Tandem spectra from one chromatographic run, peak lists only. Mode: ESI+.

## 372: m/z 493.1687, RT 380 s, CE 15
169.119(0.06);169.123(0.09);175.149(0.04);189.017(0.45);
281.229(0.04);312.091(0.08);315.120(0.05);316.127(0.04);
317.136(1.00);317.171(0.03);318.141(0.13);318.147(0.03);
319.146(0.03);319.189(0.09);321.132(0.03);321.168(0.05);
321.204(0.04);322.103(0.03);337.160(0.03);354.103(0.03);
359.145(0.05);365.047(0.08);396.324(0.12);414.332(0.05);
414.339(0.07);475.156(0.06);493.168(0.59)

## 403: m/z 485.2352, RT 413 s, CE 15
145.088(0.49);157.104(0.34);165.056(0.20);187.004(0.22);
191.040(0.26);193.044(0.27);196.014(0.22);203.081(0.33);
217.159(0.21);229.066(0.20);243.212(0.28);246.116(0.30);
269.104(0.50);293.051(0.23);306.131(0.41);309.111(0.39);
309.148(0.51);309.199(0.69);309.211(0.46);309.241(0.28);
310.209(0.41);311.131(0.24);311.155(0.20);311.179(0.30);
311.200(0.64);311.253(0.28);313.102(0.47);353.844(0.41);
360.210(0.24);369.132(0.40);395.079(0.23);413.267(0.58);
427.030(0.22);427.254(0.23);470.288(1.00);485.236(0.33)

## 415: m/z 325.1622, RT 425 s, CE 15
110.108(0.36);112.992(0.57);115.055(0.42);119.057(0.70);
123.080(0.53);130.066(0.43);135.017(0.42);135.080(0.42);
137.018(0.45);143.088(0.45);145.101(0.45);147.079(0.51);
152.062(0.49);154.083(0.42);159.118(0.47);163.113(0.36);
171.121(1.00);178.047(0.39);180.015(0.42);189.045(0.77);
190.132(0.55);195.048(0.38);199.081(0.79);208.101(0.98);
212.930(0.40);217.091(0.58);227.243(0.45);227.882(0.60);
235.172(0.42);239.178(0.38);240.040(0.91);242.899(0.51);
245.081(0.40);269.190(0.38);278.189(0.91);295.364(0.42)

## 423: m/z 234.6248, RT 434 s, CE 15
107.089(0.33);109.064(0.20);110.002(0.33);117.069(0.56);
121.064(1.00);121.075(0.23);130.073(0.23);132.906(0.46);
132.993(0.21);135.020(0.19);135.085(0.60);135.861(0.27);
137.997(0.27);148.021(0.32);151.904(0.24);152.932(0.37);
154.027(0.19);157.099(0.38);163.116(0.28);175.114(0.40);
176.149(0.33);177.022(0.35);181.089(0.23);181.990(0.19);
196.143(0.20);199.040(0.20);199.077(0.41);205.120(0.17);
210.036(0.46);221.089(0.28)

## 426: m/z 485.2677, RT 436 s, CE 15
103.040(0.12);119.087(0.05);119.850(0.04);132.968(0.03);
138.120(0.03);140.128(0.04);145.105(0.03);161.818(0.05);
162.113(1.00);163.116(0.05);163.967(0.03);174.151(0.05);
179.871(0.04);191.085(0.03);199.029(0.03);203.963(0.04);
266.305(0.04);284.233(0.05);296.169(0.04);309.172(0.05);
309.205(0.08);311.194(0.04);311.200(0.06);316.252(0.03);
317.895(0.04);324.159(0.05);337.106(0.03);338.920(0.03);
365.248(0.03);369.935(0.04);384.207(0.04);404.141(0.03);
408.486(0.05);426.198(0.12);439.654(0.03);455.903(0.03)

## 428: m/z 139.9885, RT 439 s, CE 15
115.057(1.00)

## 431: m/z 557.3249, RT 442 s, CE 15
113.940(0.51);162.113(0.39);181.055(0.41);219.139(0.49);
224.036(0.31);230.932(0.60);232.176(0.33);238.148(0.31);
304.196(0.57);319.189(0.33);322.264(0.36);324.166(0.52);
332.918(0.37);334.177(0.30);338.215(0.30);363.232(0.30);
363.282(0.43);363.290(0.51);366.166(0.43);367.081(0.46);
373.120(0.36);377.230(0.39);382.269(0.31);383.225(0.60);
400.801(0.31);418.187(0.36);422.152(1.00);428.286(0.56);
441.186(0.31);471.382(0.33);476.120(0.39);495.134(0.44);
517.074(0.39);521.868(0.53);543.326(0.46);557.329(0.69)

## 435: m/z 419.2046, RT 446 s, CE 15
105.069(0.58);119.086(0.17);121.101(0.25);132.010(0.17);
147.115(0.50);160.980(0.35);173.032(0.23);173.098(0.17);
175.150(0.31);187.042(0.20);188.021(0.40);199.024(0.45);
203.070(0.20);203.174(0.26);212.118(0.29);231.111(0.17);
235.045(0.24);261.145(0.18);277.880(0.25);295.094(0.18);
303.083(0.30);305.088(0.29);311.193(0.17);316.128(0.19);
318.187(0.25);332.185(0.25);332.947(0.18);351.224(0.18);
355.158(0.17);361.021(0.25);371.668(0.22);375.247(0.20);
390.953(0.18);404.286(0.17);405.269(0.20);419.202(1.00)

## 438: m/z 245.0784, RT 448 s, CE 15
110.997(0.29);114.977(0.44);116.144(0.41);119.914(0.48);
121.067(0.54);136.989(0.31);144.948(0.36);145.066(0.29);
145.101(0.38);147.176(0.36);148.839(0.28);153.915(0.41);
164.893(0.38);166.978(0.28);167.037(0.30);172.102(0.36);
173.183(0.30);174.094(0.36);183.089(0.37);185.031(0.59);
187.214(0.28);190.795(0.46);206.059(0.38);208.888(0.37);
209.023(0.32);210.756(1.00);212.265(0.39);214.151(0.31);
214.221(0.34);217.156(0.37);224.794(0.47);229.990(0.30);
231.829(0.41);232.779(0.38);234.128(0.49);241.181(0.40)

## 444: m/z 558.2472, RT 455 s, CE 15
131.085(0.98);138.071(0.38);142.940(0.33);160.123(0.30);
169.018(0.36);179.142(0.34);187.036(0.36);237.865(0.51);
245.013(0.31);249.915(0.38);295.049(0.42);304.219(0.45);
307.151(0.40);335.085(0.42);335.152(0.41);336.084(0.33);
357.783(0.30);360.014(0.32);380.280(0.36);382.243(0.30);
382.320(0.38);383.192(0.33);383.258(0.69);383.331(0.71);
392.251(0.62);418.875(0.32);420.182(0.32);438.302(1.00);
455.225(0.47);456.234(0.38);458.190(0.42);487.441(0.36);
491.133(0.53);496.394(0.58);541.359(0.66);542.364(0.47)

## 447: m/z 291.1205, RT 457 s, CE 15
107.059(0.17);108.043(0.25);113.073(0.16);124.915(0.08);
124.991(0.07);125.071(0.28);126.054(0.21);126.149(0.08);
129.022(0.07);129.068(0.09);136.038(0.07);147.012(0.10);
159.117(0.10);162.101(0.08);164.126(0.08);176.092(0.09);
179.083(0.08);180.135(0.13);186.918(0.08);191.119(1.00);
204.071(0.12);208.136(0.09);208.144(0.69);209.086(0.07);
209.092(0.10);209.129(0.92);209.225(0.12);210.128(0.08);
217.118(0.22);218.128(0.57);218.134(0.40);219.115(0.55);
219.129(0.13);220.137(0.11);254.734(0.12);274.190(0.11)

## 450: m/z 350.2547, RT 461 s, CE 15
105.073(0.37);106.092(0.35);115.056(0.35);115.095(0.47);
116.872(0.35);118.065(0.37);119.071(0.39);125.002(0.35);
143.088(0.40);143.092(0.42);163.876(0.43);169.039(0.42);
171.191(0.37);192.028(0.38);209.129(0.37);214.790(1.00);
223.774(0.79);224.919(0.37);247.031(0.43);256.772(0.43);
264.805(0.48);274.324(0.45);288.119(0.48);289.293(0.62);
307.158(0.36);309.165(0.37);309.795(0.49);311.251(0.69);
313.174(0.35);314.769(0.60);316.122(0.55);330.780(0.45);
338.404(0.43);338.808(0.38);348.083(0.45);348.134(0.39)

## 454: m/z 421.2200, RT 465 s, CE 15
131.936(0.68);159.919(0.58);170.160(0.78);211.967(0.53);
218.976(0.73);219.902(0.55);224.155(0.57);238.816(0.55);
246.935(0.73);251.167(0.82);261.147(0.60);264.016(0.58);
269.843(0.82);284.978(0.72);286.025(0.63);289.303(0.68);
289.976(0.62);292.203(0.53);292.886(0.78);308.030(1.00);
311.829(0.58);343.827(0.65);344.306(0.58);354.887(0.68);
359.285(0.58);362.353(0.55);367.225(0.73);367.733(0.67);
370.792(0.92);371.408(0.57);374.662(0.75);377.203(0.75);
379.449(0.55);394.983(0.58);403.446(0.73);403.993(0.92)

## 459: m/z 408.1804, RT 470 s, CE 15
105.070(0.86);108.053(0.51);132.999(0.86);151.109(0.33);
178.132(1.00);181.101(0.31);184.884(0.37);188.942(0.33);
211.015(0.29);211.089(0.55);213.053(0.31);223.147(0.43);
229.099(0.49);258.221(0.37);264.122(0.45);264.866(0.39);
266.090(0.45);280.305(0.31);306.851(0.63);307.176(0.33);
309.222(0.53);325.343(0.33);327.193(0.45);338.171(0.29);
371.161(0.37);371.701(0.49);383.831(0.98);389.356(0.73)

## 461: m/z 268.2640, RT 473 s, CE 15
100.900(0.07);109.103(0.05);111.133(0.06);114.866(0.05);
119.090(0.07);122.926(0.06);123.066(0.05);127.133(0.06);
137.080(0.06);140.113(0.09);146.967(0.05);148.087(0.08);
168.079(0.07);174.083(0.08);183.891(0.09);186.061(0.05);
187.798(0.07);188.082(0.06);199.845(0.06);203.129(0.05);
215.101(0.05);227.048(0.08);238.023(0.05);240.071(0.07);
240.913(0.07);243.873(0.07);244.186(0.05);246.816(0.05);
250.255(0.05);253.775(0.06);254.142(0.06);261.755(0.05);
262.973(0.07);265.734(0.05);266.179(0.06);268.263(1.00)

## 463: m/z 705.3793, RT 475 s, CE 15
240.118(0.45);240.929(0.34);280.904(0.48);304.843(0.31);
308.861(0.39);322.829(0.24);338.846(0.95);388.866(0.32);
409.385(0.42);413.395(0.68);418.996(0.42);440.276(0.24);
454.159(0.26);456.085(0.32);460.780(0.24);475.814(0.31);
485.794(0.34);495.810(0.31);502.237(0.37);517.402(0.92);
529.118(0.27);536.236(0.31);540.839(0.24);540.870(0.84);
548.709(0.24);552.975(0.24);558.677(0.31);563.893(0.63);
579.169(0.35);595.344(0.34);596.792(0.31);597.628(0.71);
623.193(0.24);641.711(0.31);665.157(0.26);695.651(1.00)

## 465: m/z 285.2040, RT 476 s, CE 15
101.047(0.44);101.910(0.38);102.056(0.98);103.056(0.88);
103.898(0.49);107.886(0.48);121.099(0.38);137.176(0.67);
139.940(0.49);150.977(0.39);153.144(0.49);154.966(0.41);
159.118(0.52);170.959(0.46);173.095(0.46);176.903(0.43);
179.212(0.43);181.933(0.43);184.990(0.71);192.774(0.46);
199.139(0.49);212.876(0.54);213.807(0.66);216.233(0.57);
218.209(0.44);224.950(0.43);229.274(0.39);237.232(0.66);
239.952(0.56);256.198(0.98);262.994(0.43);264.048(1.00);
270.113(0.52);276.231(0.64);279.997(0.49);285.205(0.97)

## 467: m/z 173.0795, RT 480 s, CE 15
108.999(0.69);115.056(1.00);116.049(0.72);128.059(0.66);
133.066(0.62);133.930(0.69);145.090(0.47);157.079(0.50)

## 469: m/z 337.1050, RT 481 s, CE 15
101.025(0.13);115.109(0.13);120.061(0.20);141.168(0.17);
141.950(0.17);142.933(0.18);150.084(0.15);161.965(0.18);
164.922(0.15);176.077(0.16);182.826(0.18);186.124(0.15);
191.996(0.26);209.959(0.16);221.840(0.14);234.928(0.23);
235.852(0.14);241.118(0.13);242.012(0.22);244.162(0.13);
246.173(0.18);250.162(0.13);252.083(0.15);252.765(0.20);
258.103(0.19);260.321(0.13);281.974(0.14);299.314(0.16);
306.349(0.14);308.163(0.18);309.237(0.15);316.661(0.14);
323.018(0.16);328.373(0.16);334.999(0.13);337.107(1.00)

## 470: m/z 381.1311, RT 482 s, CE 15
119.088(0.59);127.979(0.28);128.956(0.26);140.957(0.45);
166.844(1.00);188.021(0.26);212.841(0.34);245.086(0.36);
257.171(0.45);261.038(0.29);286.768(0.31);288.739(0.74);
313.145(0.50);336.225(0.40);381.132(0.50)

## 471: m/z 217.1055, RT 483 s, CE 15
128.060(0.51);139.118(0.89);157.090(0.54);169.033(0.71);
176.098(1.00);202.050(0.57)

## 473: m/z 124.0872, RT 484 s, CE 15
105.059(0.37);107.036(0.37);110.967(1.00);114.150(0.93);
118.065(0.71);119.942(0.37);122.063(0.37)

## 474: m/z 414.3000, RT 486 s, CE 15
329.170(0.14);329.179(0.04);330.172(0.03);396.225(1.00);
397.231(0.22)

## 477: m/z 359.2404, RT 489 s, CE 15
132.146(0.06);143.999(0.04);145.896(0.04);148.865(0.03);
156.835(0.03);182.894(0.03);187.801(0.05);190.981(0.04);
197.917(0.06);206.103(0.07);220.234(0.03);220.856(0.03);
238.044(0.03);254.943(0.04);255.962(0.03);260.022(0.03);
271.790(0.03);275.339(0.03);278.755(0.06);284.883(0.05);
289.338(0.04);306.043(0.04);307.119(0.05);308.097(0.05);
311.116(0.08);311.238(0.06);323.275(0.04);324.365(0.04);
328.746(0.03);330.947(0.03);334.043(0.09);339.272(0.04);
340.082(0.03);351.090(0.06);355.307(0.03);359.240(1.00)

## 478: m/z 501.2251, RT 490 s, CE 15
142.939(0.84);164.922(0.88);187.787(0.27);230.933(0.43);
230.988(0.35);238.875(0.59);244.896(0.51);245.114(0.65);
262.208(0.53);310.838(0.29);317.136(0.29);329.010(0.47);
351.107(0.27);359.824(0.37);367.019(0.39);379.164(0.35);
385.237(0.29);418.769(0.57);419.269(0.47);421.331(0.37);
425.412(0.41);430.679(0.82);439.517(0.43);443.111(1.00);
449.478(0.65);456.552(0.73);460.242(0.41);498.051(0.69)

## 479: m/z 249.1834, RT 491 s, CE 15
117.061(0.49);119.087(0.71);149.021(0.39);163.148(0.80);
176.913(0.98);178.078(0.56);179.120(0.34);195.088(0.51);
208.091(0.51);220.251(0.39);233.087(0.63);234.104(1.00)

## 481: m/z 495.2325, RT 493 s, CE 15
117.928(0.02);118.973(0.01);137.142(0.01);140.996(0.02);
154.195(0.02);158.083(0.02);159.009(0.01);184.786(0.02);
196.202(0.02);201.992(0.01);205.186(0.01);225.998(0.02);
231.115(0.03);232.763(0.02);274.712(0.02);275.945(0.01);
319.207(0.03);322.300(0.01);335.825(0.01);342.843(0.01);
371.770(0.01);372.222(0.01);386.667(0.01);403.456(0.02);
411.715(0.02);412.046(0.01);417.463(0.03);421.136(0.02);
426.403(0.02);435.211(0.01);453.482(0.02);454.437(0.02);
455.251(0.02);477.222(0.03);485.779(0.02);495.234(1.00)

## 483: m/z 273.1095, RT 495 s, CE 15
125.876(0.41);147.078(0.36);158.044(0.84);181.083(0.80);
185.064(0.34);185.109(0.57);201.086(0.59);229.168(0.45);
230.071(1.00)

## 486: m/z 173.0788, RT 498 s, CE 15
103.057(0.39);133.091(0.49);144.059(0.43);149.108(0.39);
159.093(1.00)

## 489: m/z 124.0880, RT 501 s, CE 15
100.032(0.31);102.934(0.28);102.992(0.31);112.908(1.00);
113.885(0.40);115.063(0.48);115.875(0.26);115.925(0.33);
117.027(0.33);119.872(0.41);124.087(0.90)

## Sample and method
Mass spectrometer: Waters SYNAPT G2-S
